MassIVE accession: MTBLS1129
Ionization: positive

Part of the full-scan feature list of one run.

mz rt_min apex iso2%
526.123 3.99 1.3e4 -
657.409 3.99 1.1e4 -
865.489 3.99 1.1e4 -
529.704 3.99 1.0e4 -
526.300 3.99 8.5e3 -
530.703 3.99 8.1e3 -
518.918 3.99 8.1e3 -
657.627 3.99 7.5e3 -
782.565 3.99 5.3e3 -
869.160 3.99 4.6e3 -
875.208 4.00 7.1e4 -
661.670 4.00 6.7e4 -
532.343 4.00 6.5e4 -
532.741 4.00 6.5e4 -
876.865 4.00 5.4e4 -
656.911 4.00 5.2e4 -
534.726 4.00 5.0e4 -
530.128 4.00 4.7e4 -
529.139 4.00 4.0e4 -
533.932 4.00 3.7e4 -
656.658 4.00 3.3e4 -
529.925 4.00 3.2e4 -
530.326 4.00 3.0e4 -
528.933 4.00 2.6e4 -
529.337 4.00 2.6e4 -
878.513 4.00 2.3e4 -
664.884 4.00 2.2e4 -
664.154 4.00 2.1e4 -
526.714 4.00 2.0e4 -
664.634 4.00 1.9e4 -
658.399 4.00 1.8e4 -
538.509 4.00 1.7e4 -
534.106 4.00 1.7e4 -
648.647 4.00 1.4e4 -
545.729 4.00 1.3e4 -
667.387 4.00 1.3e4 -
525.299 4.00 1.2e4 -
535.105 4.00 1.0e4 -
878.196 4.00 8.7e3 -
644.388 4.00 8.5e3 -
535.906 4.00 7.2e3 -
673.915 4.00 7.0e4 -
891.539 4.00 6.4e4 -
543.532 4.00 6.3e4 -
534.329 4.00 6.2e4 -
537.940 4.00 5.8e4 -
667.917 4.00 5.6e4 -
663.904 4.00 5.2e4 -
542.741 4.00 4.7e4 -
538.729 4.00 4.3e4 -
537.740 4.00 3.8e4 -
539.134 4.00 3.5e4 -
667.662 4.00 3.2e4 -
535.521 4.00 3.0e4 -
895.172 4.00 2.9e4 -
669.155 4.00 2.8e4 -
675.158 4.00 2.6e4 -
893.193 4.00 2.4e4 -
555.718 4.00 2.3e4 -
893.860 4.00 2.2e4 -
895.508 4.00 1.9e4 -
658.147 4.00 1.8e4 -
880.165 4.00 1.8e4 -
659.652 4.00 1.8e4 -
666.389 4.00 1.5e4 -
688.900 4.00 1.5e4 -
543.912 4.00 1.5e4 -
666.637 4.00 1.4e4 -
539.505 4.00 1.0e4 -
668.632 4.00 9.3e3 -
884.888 4.00 8.7e3 -
665.385 4.00 7.8e3 -
654.871 4.00 7.6e3 -
527.925 4.00 7.4e3 -
531.904 4.00 7.4e3 -
684.921 4.01 6.9e4 -
674.911 4.01 6.1e4 -
906.211 4.01 5.8e4 -
551.544 4.01 5.7e4 -
547.532 4.01 4.4e4 -
544.325 4.01 4.1e4 -
547.937 4.01 3.7e4 -
546.545 4.01 3.7e4 -
552.919 4.01 3.2e4 -
675.893 4.01 3.0e4 -
544.124 4.01 2.8e4 -
543.736 4.01 2.7e4 -
659.401 4.01 2.7e4 -
677.138 4.01 2.7e4 -
675.643 4.01 2.6e4 -
679.173 4.01 2.6e4 -
680.413 4.01 2.3e4 -
907.872 4.01 2.3e4 -
677.394 4.01 2.2e4 -
542.910 4.01 2.0e4 -
556.118 4.01 1.5e4 -
552.714 4.01 1.3e4 -
548.311 4.01 1.2e4 -
540.910 4.01 8.9e3 -
540.710 4.01 8.4e3 -
546.746 4.02 6.3e4 -
685.916 4.02 6.1e4 -
547.738 4.02 5.6e4 -
678.921 4.02 5.5e4 -
546.947 4.02 4.3e4 -
561.343 4.02 4.3e4 -
550.551 4.02 4.2e4 -
553.130 4.02 4.0e4 -
686.896 4.02 2.9e4 -
688.145 4.02 2.9e4 -
688.398 4.02 2.8e4 -
686.644 4.02 2.5e4 -
909.520 4.02 2.4e4 -
557.114 4.02 1.3e4 -
695.929 4.03 7.5e4 -
564.354 4.03 7.5e4 -
568.164 4.03 7.5e4 -
920.888 4.03 7.0e4 -
559.360 4.03 6.2e4 -
689.930 4.03 6.2e4 -
689.676 4.03 4.1e4 -
924.531 4.03 3.9e4 -
561.734 4.03 3.8e4 -
699.150 4.03 3.8e4 -
580.952 4.03 3.6e4 -
555.347 4.03 3.6e4 -
550.741 4.03 3.3e4 -
697.901 4.03 3.3e4 -
699.405 4.03 3.1e4 -
697.653 4.03 2.9e4 -
922.540 4.03 2.7e4 -
572.731 4.03 2.7e4 -
564.925 4.03 2.7e4 -
697.172 4.03 2.6e4 -
924.854 4.03 2.5e4 -
557.742 4.03 2.4e4 -
545.332 4.03 2.3e4 -
702.427 4.03 2.2e4 -
565.920 4.03 1.7e4 -
558.318 4.03 1.3e4 -
690.649 4.03 9.8e3 -
700.935 4.03 7.2e4 -
570.740 4.03 7.1e4 -
935.563 4.03 7.0e4 -
565.550 4.03 6.2e4 -
564.557 4.03 6.2e4 -
570.529 4.03 5.5e4 -
564.153 4.03 5.3e4 -
557.541 4.03 4.7e4 -
710.160 4.03 4.2e4 -
554.138 4.03 4.1e4 -
570.930 4.03 4.1e4 -
701.188 4.03 3.8e4 -
708.911 4.03 3.5e4 -
573.729 4.03 3.3e4 40
692.672 4.03 3.2e4 -
708.179 4.03 3.0e4 -
708.657 4.03 2.7e4 -
709.904 4.03 2.6e4 -
938.859 4.03 2.4e4 -
564.759 4.03 2.4e4 -
937.883 4.03 2.3e4 -
701.437 4.03 2.1e4 -
571.130 4.03 2.1e4 -
711.410 4.03 1.8e4 -
567.324 4.03 1.6e4 -
711.944 4.04 7.7e4 -
574.353 4.04 7.5e4 -
573.362 4.04 7.3e4 -
572.961 4.04 6.5e4 -
950.241 4.04 6.3e4 -
566.347 4.04 5.5e4 -
711.693 4.04 4.2e4 -
566.545 4.04 4.1e4 -
589.756 4.04 3.6e4 -
574.931 4.04 3.6e4 -
581.535 4.04 3.5e4 -
712.917 4.04 3.3e4 -
582.533 4.04 3.3e4 -
579.133 4.04 3.2e4 -
713.179 4.04 3.1e4 -
570.328 4.04 2.8e4 -
954.207 4.04 2.6e4 -
580.331 4.04 2.5e4 -
554.340 4.04 2.5e4 -
703.681 4.04 2.5e4 -
953.543 4.04 2.3e4 -
579.932 4.04 2.1e4 -
951.892 4.04 2.1e4 -
951.577 4.04 1.7e4 -
943.577 4.04 1.6e4 -
575.530 4.04 1.4e4 -
579.346 4.04 6.6e4 -
964.914 4.04 5.5e4 -
721.168 4.04 4.7e4 -
562.945 4.04 4.6e4 -
598.761 4.04 4.3e4 -
578.154 4.04 4.3e4 -
598.564 4.04 4.0e4 -
721.417 4.04 3.8e4 -
719.916 4.04 3.6e4 -
719.667 4.04 3.4e4 -
968.554 4.04 3.2e4 -
583.534 4.04 3.0e4 -
563.145 4.04 2.8e4 -
966.900 4.04 2.6e4 -
575.933 4.04 2.6e4 -
563.342 4.04 2.4e4 -
576.129 4.04 1.9e4 -
587.760 4.05 7.7e4 -
722.948 4.05 7.5e4 -
575.155 4.05 7.4e4 -
581.762 4.05 7.2e4 -
577.161 4.05 6.8e4 -
571.748 4.05 5.8e4 -
575.353 4.05 5.7e4 -
588.538 4.05 5.6e4 -
607.565 4.05 5.1e4 -
568.347 4.05 5.1e4 -
722.696 4.05 3.9e4 -
587.937 4.05 3.9e4 -
591.358 4.05 3.8e4 -
732.420 4.05 3.6e4 -
732.171 4.05 3.6e4 -
730.672 4.05 3.6e4 -
730.922 4.05 3.4e4 -
589.138 4.05 3.2e4 -
572.147 4.05 2.8e4 -
584.736 4.05 2.4e4 -
492.294 4.05 2.2e4 -
588.736 4.05 2.2e4 -
583.955 4.05 7.6e4 -
590.569 4.05 7.2e4 -
580.558 4.05 7.0e4 -
584.160 4.05 6.5e4 -
733.952 4.05 6.1e4 -
596.942 4.05 6.1e4 -
597.342 4.05 5.6e4 -
580.756 4.05 5.3e4 -
979.589 4.05 5.1e4 -
608.749 4.05 4.5e4 -
571.950 4.05 4.4e4 -
599.144 4.05 3.9e4 -
600.142 4.05 3.8e4 -
596.742 4.05 3.5e4 -
733.703 4.05 3.4e4 -
607.761 4.05 3.4e4 -
743.427 4.05 2.8e4 -
592.336 4.05 2.8e4 -
734.927 4.05 2.7e4 -
496.971 4.05 2.6e4 -
584.934 4.05 2.5e4 -
983.226 4.05 2.5e4 -
593.537 4.05 2.2e4 -
714.686 4.05 2.1e4 -
593.338 4.05 2.1e4 -
499.970 4.05 1.9e4 -
981.238 4.05 1.9e4 -
992.609 4.06 7.6e4 -
591.565 4.06 7.1e4 -
585.964 4.06 7.1e4 -
592.967 4.06 6.6e4 -
994.265 4.06 4.9e4 -
745.213 4.06 4.9e4 -
601.344 4.06 4.7e4 -
616.560 4.06 4.0e4 -
503.476 4.06 3.6e4 -
608.948 4.06 3.3e4 -
597.542 4.06 3.2e4 -
752.205 4.06 3.2e4 -
743.180 4.06 3.1e4 -
741.927 4.06 2.9e4 -
593.742 4.06 2.8e4 -
601.143 4.06 2.7e4 -
498.806 4.06 2.6e4 -
741.676 4.06 2.5e4 -
500.463 4.06 2.5e4 -
491.632 4.06 2.4e4 -
589.358 4.06 7.4e4 -
744.961 4.06 6.7e4 -
605.760 4.06 6.1e4 -
589.560 4.06 5.1e4 -
506.973 4.06 4.9e4 -
507.142 4.06 4.8e4 -
606.147 4.06 4.5e4 -
605.546 4.06 4.1e4 -
616.168 4.06 3.9e4 -
606.347 4.06 3.2e4 -
752.937 4.06 2.9e4 -
602.544 4.06 2.8e4 -
752.685 4.06 2.7e4 -
754.183 4.06 2.7e4 -
500.637 4.06 2.6e4 -
746.432 4.06 2.6e4 -
609.945 4.06 2.6e4 -
754.438 4.06 2.5e4 -
506.802 4.06 1.9e4 -
594.767 4.07 7.2e4 -
601.769 4.07 7.1e4 -
513.653 4.07 6.7e4 -
514.481 4.07 6.1e4 -
755.968 4.07 6.0e4 -
762.456 4.07 6.0e4 -
514.650 4.07 5.1e4 -
503.308 4.07 5.0e4 -
756.218 4.07 4.8e4 -
506.144 4.07 4.5e4 -
617.756 4.07 4.4e4 49
510.817 4.07 4.3e4 -
614.352 4.07 3.4e4 -
511.472 4.07 3.3e4 -
505.973 4.07 3.1e4 -
507.971 4.07 3.1e4 -
615.152 4.07 2.8e4 -
756.942 4.07 2.7e4 -
521.820 4.07 7.5e4 -
766.971 4.07 6.4e4 -
622.183 4.07 6.4e4 -
607.172 4.07 6.4e4 -
773.965 4.07 6.1e4 -
623.758 4.07 5.4e4 -
518.981 4.07 5.3e4 -
513.483 4.07 5.0e4 -
626.561 4.07 4.9e4 -
510.646 4.07 4.7e4 -
610.176 4.07 4.6e4 -
607.369 4.07 4.6e4 -
771.983 4.07 4.4e4 -
515.310 4.07 3.9e4 -
623.160 4.07 3.8e4 -
763.945 4.07 3.0e4 -
624.162 4.07 2.6e4 -
462.266 4.07 2.0e4 -
518.153 4.08 7.6e4 -
612.379 4.08 6.6e4 -
517.984 4.08 6.1e4 -
522.815 4.08 5.3e4 -
630.985 4.08 5.2e4 -
511.648 4.08 4.4e4 -
519.149 4.08 4.3e4 -
520.168 4.08 4.2e4 -
767.227 4.08 4.1e4 -
758.464 4.08 4.0e4 -
610.777 4.08 3.7e4 -
777.977 4.08 3.5e4 -
623.957 4.08 3.1e4 -
517.659 4.08 2.7e4 -
768.201 4.08 2.7e4 -
520.824 4.08 7.7e4 -
526.321 4.08 7.0e4 -
522.650 4.08 6.8e4 -
615.976 4.08 6.5e4 -
527.508 4.08 6.4e4 -
784.717 4.08 6.4e4 -
783.976 4.08 6.2e4 -
632.162 4.08 5.6e4 -
529.817 4.08 5.5e4 -
524.669 4.08 4.9e4 -
784.963 4.08 4.6e4 -
636.367 4.08 4.2e4 -
634.366 4.08 3.6e4 -
524.504 4.08 3.3e4 -
774.951 4.08 2.9e4 -
628.761 4.08 2.6e4 -
778.229 4.08 2.6e4 -
624.779 4.09 7.7e4 -
535.011 4.09 7.1e4 -
626.385 4.09 6.9e4 -
640.969 4.09 6.3e4 48
529.987 4.09 6.3e4 -
520.653 4.09 6.2e4 -
525.660 4.09 6.1e4 -
536.011 4.09 6.1e4 -
532.012 4.09 5.8e4 -
641.368 4.09 5.5e4 -
788.985 4.09 5.0e4 -
632.563 4.09 4.9e4 -
533.486 4.09 4.7e4 -
633.166 4.09 4.3e4 -
543.335 4.09 4.2e4 -
644.170 4.09 3.8e4 -
534.306 4.09 3.8e4 -
641.570 4.09 3.7e4 -
547.812 4.09 3.0e4 -
533.302 4.09 3.0e4 -
736.947 4.09 2.3e4 -
638.800 4.09 7.3e4 -
542.017 4.09 7.3e4 -
803.997 4.09 7.2e4 -
643.401 4.09 6.6e4 -
657.405 4.09 6.4e4 -
539.514 4.09 6.4e4 -
537.324 4.09 6.3e4 -
533.827 4.09 5.5e4 -
806.732 4.09 5.4e4 -
805.991 4.09 5.1e4 -
540.658 4.09 4.4e4 -
645.370 4.09 4.3e4 -
543.500 4.09 4.0e4 -
531.156 4.09 3.9e4 -
